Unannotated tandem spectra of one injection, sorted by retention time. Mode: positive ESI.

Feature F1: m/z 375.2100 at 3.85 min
[375.2144, 100%] [86.0964, 13%] [70.0652, 12%] [110.0711, 6%] [120.0809, 6%]

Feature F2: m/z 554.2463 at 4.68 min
[554.2473, 100%] [536.2335, 14%] [84.0812, 13%] [129.1021, 13%] [70.0655, 9%] [518.2156, 8%] [484.9050, 7%] [309.0791, 6%] [330.7916, 6%] [99.1196, 6%] [136.9711, 5%] [65.0617, 5%]

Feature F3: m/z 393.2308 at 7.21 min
[319.1938, 100%] [337.2047, 79%] [320.1972, 5%] [338.2096, 4%]

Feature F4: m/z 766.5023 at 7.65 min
[336.1740, 100%] [339.2893, 49%] [337.1801, 41%] [355.1931, 35%] [55.9347, 21%] [335.1660, 20%] [410.2114, 19%] [90.9476, 17%] [256.0755, 15%] [252.0808, 13%] [334.1596, 8%] [270.0911, 7%] [151.9769, 7%] [238.0647, 7%]

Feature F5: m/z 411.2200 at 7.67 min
[355.1933, 100%] [337.1818, 99%] [335.1665, 55%] [333.1503, 19%] [146.9734, 12%] [336.1710, 11%] [90.9478, 11%] [356.1973, 10%] [338.1860, 9%] [411.2169, 9%] [72.9373, 8%] [353.1782, 7%]

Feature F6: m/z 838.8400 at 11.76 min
[226.9516, 100%] [158.9642, 55%] [90.9766, 43%] [362.9264, 17%] [430.9162, 7%] [184.0737, 5%]

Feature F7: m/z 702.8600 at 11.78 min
[226.9517, 100%] [158.9642, 62%] [90.9767, 56%] [362.9262, 12%] [294.9390, 4%]

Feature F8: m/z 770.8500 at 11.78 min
[226.9517, 100%] [158.9642, 55%] [90.9767, 48%] [362.9265, 16%] [430.9145, 5%] [294.9384, 4%]

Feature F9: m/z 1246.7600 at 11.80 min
[226.9516, 100%] [158.9648, 44%] [90.9767, 32%] [430.9131, 8%] [416.7850, 7%] [1186.0717, 7%] [164.0108, 7%] [362.9250, 7%] [160.8935, 6%] [92.0724, 6%] [81.8867, 5%] [57.9279, 5%] [75.9082, 5%] [65.0413, 4%]

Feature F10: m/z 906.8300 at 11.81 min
[226.9516, 100%] [158.9641, 46%] [90.9767, 44%] [362.9251, 27%] [430.9127, 9%] [548.8179, 7%] [122.8481, 6%] [158.8915, 6%] [357.7005, 6%] [758.1241, 6%] [64.9779, 5%] [202.9235, 5%] [129.9895, 5%]

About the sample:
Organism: Mus musculus
MS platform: Q Exactive
Preparation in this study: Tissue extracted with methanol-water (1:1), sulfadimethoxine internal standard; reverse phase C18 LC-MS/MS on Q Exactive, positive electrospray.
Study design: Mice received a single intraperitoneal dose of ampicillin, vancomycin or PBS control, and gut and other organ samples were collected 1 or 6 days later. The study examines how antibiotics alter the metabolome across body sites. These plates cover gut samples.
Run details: method: reverse phase C18, positive ESI, Q Exactive; material: stomach; extract: methanol-water (1:1)
Title: ABX 3D Mouse Plates 1-16
MassIVE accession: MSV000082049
